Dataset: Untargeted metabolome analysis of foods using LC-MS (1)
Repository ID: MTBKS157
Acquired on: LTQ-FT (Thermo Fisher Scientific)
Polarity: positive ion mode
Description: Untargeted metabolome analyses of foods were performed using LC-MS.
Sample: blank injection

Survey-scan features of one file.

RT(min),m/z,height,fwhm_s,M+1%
9.86,552.419,3.2e3,25,-
9.90,552.434,2.3e3,11,-
9.94,613.815,3.1e3,20,-
9.97,690.527,3.9e3,9,-
10.09,690.493,3.7e3,16,-
10.09,613.777,3.5e3,23,-
10.09,552.399,2.3e3,12,-
10.13,789.142,2.9e3,18,-
10.16,690.504,3.7e3,18,-
10.16,613.757,2.4e3,14,-
10.16,613.767,2.3e3,18,-
10.20,613.784,3.7e3,21,-
10.20,436.341,2.6e3,30,-
10.20,199.988,2.4e3,39,-
10.36,690.532,4.2e3,28,-
10.40,613.791,3.8e3,21,-
10.43,199.987,2.5e3,73,-
10.48,271.188,3.0e3,19,-
10.55,690.546,3.9e3,14,-
10.55,613.820,3.8e3,12,-
10.55,789.192,3.0e3,12,-
10.55,552.440,2.5e3,17,-
10.59,287.221,2.4e3,14,31
10.64,690.516,4.3e3,12,-
10.64,613.793,4.1e3,26,-
10.64,789.156,3.1e3,24,-
10.64,552.417,2.7e3,15,-
10.64,325.210,2.6e3,49,-
10.64,394.583,2.4e3,54,-
10.64,424.939,2.4e3,36,-
10.80,789.143,3.0e3,12,-
10.80,552.409,2.8e3,14,-
10.80,424.933,2.4e3,14,-
10.87,690.485,4.4e3,17,-
10.87,613.767,4.2e3,9,-
10.87,789.120,3.2e3,21,-
10.99,552.425,2.8e3,38,-
11.18,227.983,2.9e3,134,-
11.18,195.087,2.6e3,85,-
11.22,249.206,3.0e3,33,-
11.22,199.988,2.6e3,58,-
11.38,287.221,2.5e3,47,-
11.42,325.210,2.3e3,56,-
11.46,552.413,3.1e3,25,-
11.46,424.938,2.5e3,26,-
11.46,394.585,2.3e3,14,-
11.49,690.521,4.6e3,28,-
11.58,613.798,3.8e3,30,-
11.62,613.760,3.8e3,16,-
11.62,552.386,2.7e3,14,-
11.65,690.479,3.9e3,9,-
11.69,249.205,2.4e3,21,-
11.73,613.788,3.1e3,19,-
11.77,613.773,4.5e3,23,-
11.81,690.506,4.4e3,23,-
11.81,613.780,4.3e3,19,-
11.81,789.146,3.3e3,21,-
11.81,552.407,3.2e3,21,-
11.81,394.579,2.5e3,21,-
11.84,552.399,2.7e3,49,-
11.88,249.206,2.9e3,12,-
11.88,394.573,2.5e3,9,-
11.88,424.926,2.3e3,16,-
11.96,394.589,2.3e3,19,-
12.00,613.796,4.5e3,40,-
12.00,690.519,4.5e3,45,-
12.00,789.157,3.2e3,41,-
12.00,552.416,2.8e3,36,-
12.08,690.527,3.4e3,9,-
12.20,789.143,3.0e3,24,-
12.28,552.422,2.7e3,12,-
12.28,249.206,2.5e3,21,-
12.28,424.943,2.4e3,28,-
12.32,613.805,4.1e3,12,-
12.32,789.166,3.3e3,29,-
12.32,1380.994,2.3e3,15,-
12.40,195.087,2.7e3,42,-
12.44,552.408,2.6e3,26,-
12.63,613.825,4.5e3,14,-
12.63,690.553,4.2e3,10,-
12.63,789.200,3.1e3,10,-
12.63,552.444,2.9e3,12,-
12.63,424.959,2.3e3,16,-
12.68,392.287,3.4e3,28,-
12.79,613.809,4.5e3,19,-
12.79,690.535,4.3e3,21,-
12.79,789.179,3.5e3,23,-
12.79,552.432,2.8e3,26,-
12.79,1381.021,2.5e3,12,-
12.83,394.596,2.3e3,14,-
12.87,424.940,2.7e3,16,-
12.99,552.418,3.0e3,21,-
13.03,613.784,4.6e3,17,-
13.03,789.142,3.5e3,14,-
13.03,552.408,3.2e3,12,-
13.03,424.933,2.9e3,17,-
13.03,394.580,2.6e3,12,-
13.03,287.221,2.4e3,17,25
13.07,325.210,2.5e3,43,-
13.11,613.806,4.4e3,17,-
13.15,287.221,2.7e3,10,23
13.23,552.413,2.6e3,19,-
13.42,325.210,2.4e3,25,-
13.46,690.523,5.4e3,35,-
13.46,613.799,4.8e3,46,-
13.50,562.070,5.9e3,131,-
13.50,516.971,5.8e3,834,-
13.50,518.461,3.7e3,88,-
13.50,436.341,3.6e3,180,31
13.50,613.689,3.5e3,100,-
13.50,966.116,3.1e3,59,-
13.50,920.703,2.5e3,43,-
13.50,304.891,2.3e3,12,-
13.50,520.713,2.3e3,238,-
13.54,224.011,5.3e3,20,-
13.54,789.164,3.7e3,32,-
13.54,552.421,3.6e3,46,-
13.54,1380.996,3.2e3,18,-
13.54,424.945,2.9e3,55,-
13.58,182.985,2.9e3,34,-
13.58,394.587,2.4e3,27,-
13.61,751.769,2.3e3,239,-
13.65,394.592,2.8e3,25,-
13.65,394.583,2.5e3,25,-
13.65,424.940,2.5e3,41,-
13.68,224.010,3.8e3,18,-
13.68,182.984,2.4e3,53,-
13.72,690.511,4.5e3,41,-
13.72,789.152,3.3e3,23,-
13.72,613.775,2.5e3,11,-
13.80,287.221,2.9e3,29,-
13.80,552.440,2.8e3,20,-
13.83,394.599,2.6e3,16,-
13.83,195.087,2.4e3,76,-
13.87,249.206,3.1e3,74,-
13.95,613.809,4.9e3,50,-
13.95,690.528,4.8e3,16,-
13.95,394.594,2.8e3,16,-
13.99,789.180,3.9e3,50,-
14.03,325.210,2.5e3,21,-
14.11,424.949,2.5e3,55,-
14.11,287.221,2.3e3,21,-
14.23,690.504,4.3e3,12,-
14.23,613.784,4.2e3,12,-
14.23,424.931,2.4e3,9,-
14.26,287.221,2.3e3,16,-
14.30,789.186,2.8e3,18,-
14.34,613.816,3.9e3,16,-
14.41,690.504,3.3e3,14,-
14.49,552.421,2.4e3,42,-
14.53,690.520,5.1e3,16,-
14.53,249.206,3.3e3,14,-
14.53,552.418,3.0e3,16,-
14.53,394.588,2.3e3,21,-
14.57,1380.998,2.5e3,21,-
14.64,690.532,4.3e3,14,-
14.64,789.164,3.5e3,33,-
14.64,552.429,3.1e3,14,-
14.64,424.948,2.3e3,40,-
14.68,789.180,3.3e3,19,-
14.73,249.206,2.5e3,10,-
14.77,287.221,2.6e3,29,-
14.80,613.801,4.3e3,22,-
14.80,325.210,2.4e3,45,-
14.85,195.087,2.4e3,17,-
14.85,424.941,2.4e3,19,-
14.89,249.206,2.6e3,12,-
14.92,613.822,4.0e3,12,-
14.92,690.542,4.0e3,54,-
14.92,789.195,2.8e3,38,-
14.92,613.832,2.6e3,12,-
14.92,789.207,2.5e3,12,-
14.96,552.438,2.8e3,26,-
15.04,613.812,4.5e3,24,-
15.04,690.535,4.4e3,24,-
15.04,789.177,3.2e3,31,-
15.04,552.432,2.9e3,24,-
15.04,424.952,2.6e3,36,-
15.04,394.597,2.4e3,24,-
15.08,613.799,4.2e3,10,-
15.16,552.451,2.4e3,22,-
15.28,690.520,4.3e3,33,-
15.36,552.442,2.5e3,14,-
15.36,287.221,2.4e3,21,-
15.40,613.804,3.5e3,19,-
15.48,552.422,2.8e3,31,-
15.48,394.589,2.5e3,9,-
15.48,424.942,2.5e3,19,-
15.51,613.796,4.2e3,28,-
15.63,287.221,2.8e3,24,-
15.67,690.508,4.3e3,15,-
15.67,424.934,2.3e3,28,-
15.75,613.785,4.2e3,19,-
15.75,552.409,2.9e3,26,-
15.75,325.210,2.8e3,75,-
15.83,690.547,4.3e3,19,-
15.83,613.821,4.2e3,21,-
15.83,552.441,2.9e3,19,-
15.83,424.956,2.6e3,31,-
15.95,690.540,3.3e3,9,-
15.95,287.221,2.3e3,9,-
16.03,249.206,2.6e3,23,-
16.10,195.087,2.5e3,67,-
16.33,613.773,3.2e3,18,-
16.33,249.206,2.4e3,21,-
16.48,690.518,4.1e3,45,-
16.48,613.795,3.9e3,16,-
16.48,789.160,3.0e3,29,-
16.48,552.420,2.9e3,14,-
16.56,249.206,2.9e3,47,21
16.59,690.502,4.4e3,22,-
16.59,613.782,4.2e3,22,-
16.59,789.140,3.1e3,22,-
16.59,552.406,3.1e3,16,-
16.59,195.088,2.9e3,69,-
16.59,394.579,2.5e3,9,-
16.59,424.930,2.4e3,27,-
16.82,613.775,3.6e3,16,-
16.89,613.805,3.9e3,13,-
16.89,552.427,2.3e3,14,-
16.93,690.525,4.0e3,18,-
16.93,287.221,2.6e3,54,-
17.01,325.210,2.3e3,23,-
17.04,199.988,3.1e3,20,-
17.04,227.983,2.6e3,76,-
17.23,552.406,2.9e3,18,-
17.23,394.580,2.5e3,9,-
17.23,424.932,2.4e3,11,-
17.34,690.478,3.5e3,16,-
17.34,613.761,3.3e3,13,-
17.38,690.468,3.6e3,7,-
17.38,613.753,3.4e3,7,-
17.38,249.206,2.7e3,31,-
17.38,789.101,2.5e3,7,-
17.38,325.210,2.4e3,29,-
17.41,613.773,4.1e3,27,-
17.41,552.397,2.7e3,24,-
17.41,394.569,2.3e3,13,-
17.45,690.492,4.0e3,27,-
17.56,789.136,2.6e3,18,-
17.60,552.413,2.3e3,20,-
17.64,789.150,2.8e3,18,-
17.64,287.221,2.6e3,29,-
17.86,552.395,2.8e3,16,-
17.86,424.923,2.4e3,16,-
17.90,552.418,2.7e3,14,-
17.93,613.799,4.1e3,38,-
17.93,690.523,4.1e3,23,-
17.93,789.164,3.0e3,23,-
17.93,394.590,2.3e3,30,-
18.12,690.509,4.0e3,14,-
18.12,613.787,3.9e3,11,-
18.12,552.409,2.7e3,14,-
18.16,789.151,3.0e3,20,-
18.16,325.210,2.5e3,48,-
18.20,552.423,2.4e3,21,-
18.28,249.206,2.7e3,61,-
18.32,789.196,2.5e3,14,-
18.35,613.844,3.9e3,9,-
18.35,552.462,2.3e3,13,-
18.43,287.221,2.6e3,25,-
18.43,552.423,2.5e3,28,-
18.47,789.179,2.8e3,32,-
18.54,195.087,2.6e3,71,-
18.58,690.534,4.0e3,25,-
18.74,287.221,2.3e3,14,28
18.78,690.491,4.1e3,11,-
18.82,690.502,4.1e3,11,-
18.82,613.786,3.8e3,49,-
18.82,552.407,2.7e3,20,-
18.85,613.798,3.8e3,13,-
18.89,690.515,2.8e3,11,-
18.93,552.428,2.8e3,34,-
18.97,789.172,3.2e3,13,-
18.97,325.210,2.7e3,23,-
18.97,249.206,2.3e3,11,-
19.07,613.775,3.8e3,9,-
19.07,789.137,2.9e3,18,-
19.07,552.399,2.8e3,13,-
19.07,287.221,2.6e3,25,17
19.11,789.122,2.5e3,11,-
19.19,249.206,2.6e3,31,-
19.23,195.087,2.8e3,70,-
19.30,690.511,4.4e3,43,-
19.37,613.792,4.4e3,23,-
19.49,552.418,2.9e3,38,-
19.49,424.936,2.4e3,66,-
19.49,394.588,2.4e3,52,-
19.52,789.168,3.2e3,23,-
19.56,552.426,3.1e3,18,-
19.64,690.521,4.4e3,78,-
19.64,613.798,4.3e3,43,-
19.64,789.155,3.3e3,36,-
19.64,287.221,2.9e3,18,-
19.64,424.940,2.4e3,52,-
19.83,249.206,2.6e3,23,-
19.98,249.206,2.3e3,10,26
20.06,287.221,2.6e3,44,19
20.10,789.162,3.2e3,21,-
20.29,249.205,2.4e3,17,-
20.33,613.817,3.7e3,10,-
20.33,552.436,2.8e3,14,-
20.33,325.210,2.5e3,65,-
20.41,789.153,2.9e3,21,-
20.45,789.136,2.7e3,19,-
20.45,552.402,2.3e3,21,-
20.49,613.791,4.2e3,16,-
20.49,195.087,2.4e3,67,-
20.60,613.812,3.1e3,12,-
20.60,249.206,2.7e3,37,-
20.64,613.804,4.2e3,37,-
20.68,789.168,2.7e3,14,-
20.88,195.087,2.4e3,40,-
20.92,613.815,3.3e3,9,-
20.92,789.180,2.6e3,9,-
20.96,690.553,2.7e3,13,-
20.99,287.221,2.5e3,9,25
21.14,613.785,3.5e3,12,-
21.14,789.151,3.0e3,44,-
21.14,287.221,2.4e3,9,-
21.18,690.504,3.6e3,12,-
21.26,690.515,4.2e3,21,-
21.26,613.794,4.1e3,21,-
21.30,325.210,2.4e3,68,-
21.34,613.786,3.1e3,12,-
21.38,690.530,4.1e3,24,-
21.42,613.807,4.0e3,14,-
21.42,690.542,4.0e3,16,-
21.42,613.817,3.9e3,14,-
21.42,789.184,3.1e3,16,-
21.42,552.428,2.7e3,21,-
21.42,198.185,2.3e3,57,-
21.57,552.422,3.1e3,65,-
21.61,690.503,3.6e3,14,-
21.61,613.783,3.4e3,14,-
21.61,552.404,2.4e3,7,-
21.65,249.206,2.5e3,49,26
21.69,690.519,4.5e3,55,-
21.69,789.158,3.1e3,26,-
21.69,424.938,2.4e3,22,-
21.93,613.815,2.9e3,19,-
21.93,789.184,2.5e3,24,-
21.97,325.210,2.5e3,53,-
22.10,613.830,3.8e3,15,-
22.10,552.450,2.6e3,15,-
22.14,249.206,2.7e3,64,-
22.18,613.801,4.0e3,46,-
22.26,690.511,4.3e3,19,-
22.26,613.790,4.0e3,7,-
22.26,552.412,2.6e3,10,-
22.26,424.936,2.3e3,10,-
22.38,841.121,2.3e3,385,-
22.42,287.221,2.6e3,72,-
22.62,613.826,3.6e3,19,-
22.81,613.818,4.4e3,30,-
22.81,690.540,4.2e3,47,-
22.81,789.186,3.1e3,44,-
22.88,552.439,2.9e3,35,-
22.92,690.531,3.5e3,16,-
23.00,325.210,2.4e3,33,-
23.04,552.443,2.9e3,14,-
23.04,424.958,2.3e3,23,-
23.12,690.564,4.0e3,30,-
23.15,690.580,4.0e3,11,-
23.15,613.853,4.0e3,18,-
23.15,789.232,3.2e3,14,-
23.19,613.840,3.5e3,26,-
23.19,789.213,2.6e3,21,-
23.19,552.455,2.5e3,21,-
23.19,325.210,2.4e3,16,-
23.23,789.197,2.9e3,33,-
23.23,287.221,2.7e3,42,-
23.27,690.552,4.0e3,25,-
23.27,613.829,3.5e3,26,-
23.31,249.206,2.9e3,21,-
23.31,690.528,2.5e3,14,-
23.39,690.539,4.2e3,20,-
23.39,424.950,2.5e3,30,-
23.46,789.179,3.0e3,20,-
23.50,436.341,3.4e3,622,-
23.65,552.398,2.5e3,12,-
23.70,249.206,2.6e3,95,-
23.73,613.798,4.1e3,16,-
23.81,690.529,4.4e3,24,-
23.81,552.420,2.9e3,21,-
23.81,394.592,2.6e3,12,-
23.81,424.946,2.4e3,39,-
23.85,613.835,3.1e3,9,-
23.89,394.603,2.4e3,37,-
23.93,552.440,2.7e3,19,-
23.93,424.957,2.4e3,14,-
24.09,789.199,2.4e3,12,-
24.13,613.809,3.5e3,24,-
24.28,690.563,3.6e3,7,-
24.28,613.836,3.6e3,14,-
24.36,789.192,3.4e3,46,-
24.36,552.443,2.8e3,33,-
24.36,424.963,2.4e3,25,-
24.36,394.608,2.3e3,32,-
24.39,613.827,4.4e3,18,-
